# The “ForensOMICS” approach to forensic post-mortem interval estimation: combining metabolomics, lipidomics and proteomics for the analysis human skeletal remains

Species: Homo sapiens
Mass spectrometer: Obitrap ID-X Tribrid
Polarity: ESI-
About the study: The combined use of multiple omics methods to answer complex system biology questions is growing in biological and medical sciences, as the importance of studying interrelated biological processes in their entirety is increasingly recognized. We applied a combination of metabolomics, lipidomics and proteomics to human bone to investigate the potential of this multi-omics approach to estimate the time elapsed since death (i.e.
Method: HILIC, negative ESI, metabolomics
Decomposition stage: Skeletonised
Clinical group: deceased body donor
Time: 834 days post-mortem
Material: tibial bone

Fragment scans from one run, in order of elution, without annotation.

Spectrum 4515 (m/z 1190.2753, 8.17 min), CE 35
116.158 56
152.833 73
177.940 82
205.848 78
278.912 92
353.711 84
934.026 94
1080.153 100

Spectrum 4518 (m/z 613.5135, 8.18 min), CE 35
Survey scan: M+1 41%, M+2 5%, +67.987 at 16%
112.985 78
120.070 73
120.097 75
133.833 100
144.985 81
272.322 82
414.840 93
427.152 86
477.149 93
510.169 88
589.647 80

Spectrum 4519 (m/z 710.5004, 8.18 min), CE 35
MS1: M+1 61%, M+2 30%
100.934 95
112.985 15
115.921 75
158.199 16
158.976 100
455.020 14
476.515 14

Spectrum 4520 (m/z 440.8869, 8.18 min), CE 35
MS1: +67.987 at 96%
80.994 7
91.987 7
110.894 7
146.960 38
151.180 8
174.955 100
180.814 8
195.872 7
208.052 8
304.913 86

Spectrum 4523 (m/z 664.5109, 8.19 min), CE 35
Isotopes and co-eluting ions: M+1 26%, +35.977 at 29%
112.985 100
123.051 19
253.064 18
299.986 20
328.302 23
399.702 20
410.107 20
421.395 19
422.962 20
434.093 21
512.200 22
563.398 22

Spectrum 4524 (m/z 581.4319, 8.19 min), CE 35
100.067 95
119.129 84
158.061 85
222.924 93
224.022 94
398.838 100

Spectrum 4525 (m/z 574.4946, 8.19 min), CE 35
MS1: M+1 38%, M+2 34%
135.111 72
201.908 86
270.951 76
294.295 100
431.259 91
435.882 88

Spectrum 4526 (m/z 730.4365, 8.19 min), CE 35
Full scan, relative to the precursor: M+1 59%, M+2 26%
97.902 4
158.976 4
178.190 4
215.134 4
223.961 5
255.233 8
256.237 5
295.262 5
296.267 6
363.191 4
376.242 5
413.323 4
462.288 35
463.290 47
552.340 13
553.341 66
594.388 12
595.388 48
655.205 5
680.198 5
685.438 100

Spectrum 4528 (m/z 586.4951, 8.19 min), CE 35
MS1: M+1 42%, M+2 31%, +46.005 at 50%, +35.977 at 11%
139.006 71
151.108 38
438.314 52
451.549 48
540.353 100
540.526 73
586.496 86

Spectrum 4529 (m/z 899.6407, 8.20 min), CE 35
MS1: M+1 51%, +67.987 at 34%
94.022 34
99.127 32
112.039 44
112.985 100
116.027 42
238.991 78
244.890 61
329.409 65
380.727 76
481.793 63
615.890 65
734.281 66
823.666 71

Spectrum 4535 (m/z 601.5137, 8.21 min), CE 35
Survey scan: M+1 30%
131.026 82
159.997 90
447.325 100
465.271 85

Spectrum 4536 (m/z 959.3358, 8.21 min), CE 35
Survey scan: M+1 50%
98.892 3
102.933 3
108.983 4
126.904 25
147.141 5
153.054 5
208.228 5
231.886 6
273.236 6
367.950 6
392.707 5
451.108 6
456.269 5
487.861 6
491.867 6
654.218 6
959.337 100

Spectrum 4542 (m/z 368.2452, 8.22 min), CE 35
116.128 17
119.110 17
183.050 41
224.076 48
264.035 31
268.065 24
296.097 57
298.020 18
324.092 100

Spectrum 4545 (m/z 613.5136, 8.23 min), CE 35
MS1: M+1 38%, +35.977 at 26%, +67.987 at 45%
133.153 63
335.083 72
372.795 69
491.002 72
497.261 100

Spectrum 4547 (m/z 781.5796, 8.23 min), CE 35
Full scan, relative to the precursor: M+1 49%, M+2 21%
86.115 43
88.002 52
93.098 60
94.966 55
99.115 64
136.098 73
172.168 82
238.840 92
335.044 99
703.262 100

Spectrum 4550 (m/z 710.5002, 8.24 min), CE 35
100.934 73
112.986 95
158.976 100
161.901 62
189.127 69
264.174 65
361.124 79
680.460 62

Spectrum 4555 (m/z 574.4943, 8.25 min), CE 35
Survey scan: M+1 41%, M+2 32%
85.120 77
87.078 88
412.482 83
476.576 100

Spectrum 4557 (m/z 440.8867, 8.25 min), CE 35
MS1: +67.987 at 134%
101.068 7
146.960 23
161.990 7
164.150 6
174.955 100
183.094 7
190.237 6
267.966 6
289.218 7
304.913 82
430.742 7

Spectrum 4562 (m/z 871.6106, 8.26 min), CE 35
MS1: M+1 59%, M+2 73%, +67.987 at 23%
112.985 100
127.965 34
129.163 37
136.918 37
145.863 38
204.246 47
210.170 43
373.015 41
455.319 45
720.963 54
743.605 95
749.521 61

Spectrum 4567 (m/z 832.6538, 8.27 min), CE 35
93.123 3
94.102 3
109.060 4
112.985 14
116.902 5
142.970 5
179.087 5
194.970 6
195.938 5
269.247 18
281.247 26
283.263 29
287.067 6
295.262 33
309.826 6
335.277 6
377.667 6
740.120 7
772.584 100
786.444 29

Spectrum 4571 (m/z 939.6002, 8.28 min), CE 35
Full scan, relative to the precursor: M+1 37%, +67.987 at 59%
111.112 25
112.049 32
112.985 70
117.979 25
129.924 35
155.804 28
223.915 40
253.964 39
274.725 38
743.605 100
893.622 63

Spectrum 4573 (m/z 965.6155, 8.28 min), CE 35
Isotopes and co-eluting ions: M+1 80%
98.956 52
117.848 75
120.956 80
121.108 77
137.852 89
229.178 100
263.866 96
378.774 97

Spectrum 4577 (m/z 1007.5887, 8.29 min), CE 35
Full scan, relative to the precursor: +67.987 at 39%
108.915 48
112.985 100
116.123 50
170.135 69
174.956 74
176.839 88
178.934 67
185.199 74
254.316 82
411.974 85
418.378 86
490.562 78
951.976 97

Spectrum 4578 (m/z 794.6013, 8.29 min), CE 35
88.111 11
101.980 13
128.912 18
131.993 17
148.903 22
153.072 20
209.175 23
245.190 22
271.322 23
415.156 24
530.113 28
744.605 100

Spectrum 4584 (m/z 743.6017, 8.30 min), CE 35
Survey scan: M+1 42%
98.024 18
98.916 15
102.063 19
106.945 21
108.903 18
117.095 23
118.111 24
128.056 21
139.875 22
201.005 29
202.124 28
232.783 31
301.709 33
697.382 100

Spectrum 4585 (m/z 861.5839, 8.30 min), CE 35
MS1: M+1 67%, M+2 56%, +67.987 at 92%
91.902 29
102.956 40
122.055 43
128.855 37
176.927 47
255.780 69
280.874 63
463.412 58
801.642 100

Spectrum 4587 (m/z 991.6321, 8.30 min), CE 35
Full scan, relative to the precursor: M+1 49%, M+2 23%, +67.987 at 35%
101.116 27
107.017 38
112.985 100
151.923 35
223.208 50
375.910 56
386.897 58
430.146 54
795.639 72

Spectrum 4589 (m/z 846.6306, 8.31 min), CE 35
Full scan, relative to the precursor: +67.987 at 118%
101.999 10
102.889 12
103.142 11
115.901 14
120.072 13
253.734 20
271.039 21
431.859 19
561.093 20
587.600 22
587.654 21
796.640 100

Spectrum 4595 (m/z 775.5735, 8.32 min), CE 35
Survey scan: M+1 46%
94.865 2
99.133 2
123.859 3
128.153 3
176.907 4
188.833 4
286.717 4
340.873 4
390.659 4
401.033 4
441.838 4
444.957 4
448.022 4
484.198 4
579.433 4
597.382 7
638.746 4
729.479 11
775.574 100

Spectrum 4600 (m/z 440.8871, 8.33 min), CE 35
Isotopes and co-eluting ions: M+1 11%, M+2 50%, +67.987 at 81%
104.083 6
130.875 6
146.960 31
174.955 100
304.913 74
393.926 7

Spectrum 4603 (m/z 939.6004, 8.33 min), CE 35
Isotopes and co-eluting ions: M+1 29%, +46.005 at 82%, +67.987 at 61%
100.977 22
112.985 53
210.146 40
250.163 38
362.307 47
380.252 48
456.012 47
761.420 100

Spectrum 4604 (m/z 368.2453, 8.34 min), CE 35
110.061 21
114.929 24
156.998 24
199.044 39
224.076 77
247.847 23
268.066 31
296.097 44
324.092 100

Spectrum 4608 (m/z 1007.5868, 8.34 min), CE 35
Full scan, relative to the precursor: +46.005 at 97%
101.980 34
112.969 40
137.963 44
145.028 47
237.927 55
253.968 54
549.002 62
559.132 67
617.982 65
822.031 100
857.562 62
974.653 75

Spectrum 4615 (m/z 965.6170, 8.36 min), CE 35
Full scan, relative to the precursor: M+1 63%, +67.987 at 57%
104.927 46
112.985 98
144.186 61
202.903 81
228.200 79
327.374 75
769.618 100
794.930 73
890.193 79

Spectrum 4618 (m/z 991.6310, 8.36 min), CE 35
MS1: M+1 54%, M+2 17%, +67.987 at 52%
112.985 76
122.138 21
153.094 25
158.974 27
304.035 30
336.655 28
795.637 100

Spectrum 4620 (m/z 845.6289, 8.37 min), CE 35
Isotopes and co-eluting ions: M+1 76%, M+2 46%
126.879 17
137.912 19
142.074 18
144.064 19
153.808 18
155.984 23
196.025 20
236.240 24
505.455 26
702.706 30
734.697 26
796.640 100
825.705 31

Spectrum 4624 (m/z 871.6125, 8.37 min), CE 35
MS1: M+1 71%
94.959 37
106.903 59
112.985 78
137.834 55
139.829 80
142.156 62
160.102 64
180.133 73
203.935 100
633.602 91
701.515 85

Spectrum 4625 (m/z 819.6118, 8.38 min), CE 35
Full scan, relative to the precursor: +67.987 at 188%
101.928 10
104.889 10
137.857 15
213.913 17
591.018 17
769.620 100

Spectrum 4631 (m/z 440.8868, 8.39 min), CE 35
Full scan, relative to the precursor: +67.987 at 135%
74.020 6
83.924 5
146.961 29
154.132 6
174.955 100
183.232 6
201.893 6
232.253 7
248.068 6
300.058 6
304.913 77
392.223 5

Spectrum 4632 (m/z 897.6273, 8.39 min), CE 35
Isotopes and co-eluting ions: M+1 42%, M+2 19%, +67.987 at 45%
97.910 15
98.896 12
109.055 15
112.985 100
132.982 21
147.822 21
151.022 23
154.851 28
161.987 22
200.863 27
325.280 36
368.271 28
644.331 32
645.086 30
761.428 31
769.620 66

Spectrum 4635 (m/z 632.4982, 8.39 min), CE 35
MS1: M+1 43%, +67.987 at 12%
77.987 9
164.927 13
294.316 11
586.492 51
632.499 100

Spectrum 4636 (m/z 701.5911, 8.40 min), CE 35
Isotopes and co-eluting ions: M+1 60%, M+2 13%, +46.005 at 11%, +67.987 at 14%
110.012 56
133.165 54
182.942 50
325.921 54
349.182 56
411.440 51
465.880 65
523.344 70
579.908 59
655.339 100

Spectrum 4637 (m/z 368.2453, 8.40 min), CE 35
138.948 25
213.201 23
224.076 71
247.111 27
256.134 22
268.065 26
296.096 64
322.868 23
324.092 100
350.663 23
363.310 22

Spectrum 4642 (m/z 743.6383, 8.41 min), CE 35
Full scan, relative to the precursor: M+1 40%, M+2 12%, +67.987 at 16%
119.863 27
211.250 38
233.977 36
296.916 42
305.242 38
344.673 42
472.661 49
529.788 50
553.483 44
697.382 100

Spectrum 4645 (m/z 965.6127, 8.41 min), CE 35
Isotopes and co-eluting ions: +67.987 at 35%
112.985 100
158.002 64
192.047 61
211.060 61
216.127 61
219.770 67
233.055 62
276.097 73
316.300 70
399.105 69
405.857 72
593.618 81

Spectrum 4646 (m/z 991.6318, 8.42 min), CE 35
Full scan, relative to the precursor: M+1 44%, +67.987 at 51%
108.040 43
112.985 100
140.962 59
143.966 56
237.040 85
304.374 83
368.728 87
567.503 97
761.055 88
801.671 92

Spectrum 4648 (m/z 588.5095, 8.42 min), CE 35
112.985 100
113.091 65
125.063 67
145.189 61
248.900 54
258.741 54
294.229 58
533.079 54
572.670 64

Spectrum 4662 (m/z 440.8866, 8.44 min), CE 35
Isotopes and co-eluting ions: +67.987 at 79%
69.906 6
119.095 6
146.960 31
174.955 100
216.788 6
220.765 6
261.928 7
284.348 6
304.913 76
360.024 7

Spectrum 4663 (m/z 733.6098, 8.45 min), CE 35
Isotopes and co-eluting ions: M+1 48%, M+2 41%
201.041 19
203.115 22
206.242 21
239.005 21
282.752 22
355.774 24
387.424 23
417.767 23
437.420 26
463.285 39
464.286 36
484.111 23
528.413 29
555.333 38
627.519 86
687.433 100
687.574 78

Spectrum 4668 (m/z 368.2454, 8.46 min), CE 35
62.900 29
224.076 84
296.097 69
324.092 100

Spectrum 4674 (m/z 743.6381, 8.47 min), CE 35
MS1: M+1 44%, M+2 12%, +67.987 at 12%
99.964 22
103.022 25
116.976 24
161.120 29
225.215 34
280.701 33
320.266 33
328.874 37
565.283 36
696.134 41
697.380 100
731.125 43

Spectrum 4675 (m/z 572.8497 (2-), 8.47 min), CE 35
142.787 15
147.294 26
147.301 38
147.312 75
147.320 30
147.330 27
151.483 15
164.926 57
169.020 17
173.400 36
173.409 100
174.955 50
189.064 19
228.880 17
232.914 34
242.942 26
300.900 37
368.888 56
480.294 24
526.333 39
615.523 22
980.449 22

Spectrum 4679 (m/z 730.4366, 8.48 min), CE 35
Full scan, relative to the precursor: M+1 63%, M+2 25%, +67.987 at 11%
184.991 5
264.178 6
319.194 8
411.124 6
447.975 5
462.287 27
463.290 65
552.339 19
553.341 85
555.321 6
594.382 8
595.388 62
595.431 5
668.740 6
679.729 6
685.438 100

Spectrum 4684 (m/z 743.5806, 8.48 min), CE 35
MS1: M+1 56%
101.055 12
154.135 19
156.890 19
187.777 19
209.923 21
261.764 20
273.311 20
318.282 24
319.032 22
371.717 25
418.755 22
694.270 26
697.383 100

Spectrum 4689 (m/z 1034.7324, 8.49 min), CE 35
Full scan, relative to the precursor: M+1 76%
100.976 19
100.990 16
101.132 17
130.861 29
143.879 25
242.235 32
378.849 37
444.856 31
503.655 37
778.564 37
989.728 100
1030.968 37

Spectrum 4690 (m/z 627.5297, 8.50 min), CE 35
76.847 12
134.386 13
147.295 28
147.304 30
147.315 56
147.323 28
147.333 23
147.342 18
148.622 15
161.654 14
173.404 100
208.876 15
440.264 15
503.499 17

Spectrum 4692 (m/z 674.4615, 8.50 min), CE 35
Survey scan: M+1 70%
199.141 7
245.910 7
261.131 15
390.269 7
400.785 7
543.385 8
558.409 100
674.462 63

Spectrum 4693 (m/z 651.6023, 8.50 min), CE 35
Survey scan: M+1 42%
118.879 39
152.808 39
174.955 100
242.942 54
397.282 52
448.345 49
519.270 48
594.402 61
614.833 45

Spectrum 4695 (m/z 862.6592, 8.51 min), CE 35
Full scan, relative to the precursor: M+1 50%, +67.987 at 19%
92.884 2
110.113 3
187.150 4
232.851 4
250.767 4
323.330 10
340.826 5
379.732 6
424.377 16
807.374 5
816.654 100

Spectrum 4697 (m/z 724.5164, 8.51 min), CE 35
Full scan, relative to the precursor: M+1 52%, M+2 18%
100.934 88
108.034 10
115.921 74
143.820 10
158.976 100
161.064 11
165.056 9
236.160 10
489.150 10
655.566 9

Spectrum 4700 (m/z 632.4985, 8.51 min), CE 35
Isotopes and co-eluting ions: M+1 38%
136.048 11
215.101 13
285.036 14
331.386 12
477.584 16
586.493 39
632.499 100

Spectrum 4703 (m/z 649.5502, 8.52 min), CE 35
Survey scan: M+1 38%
84.009 100
85.961 26
111.071 25
175.827 29
183.087 24
288.972 28
442.087 29
509.564 29
535.100 28
564.532 33
603.496 41
609.596 30
619.586 32

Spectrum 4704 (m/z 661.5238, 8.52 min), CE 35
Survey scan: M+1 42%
88.971 26
117.975 21
191.165 23
244.273 24
267.104 23
278.709 23
481.297 36
483.297 64
498.179 22
615.518 100
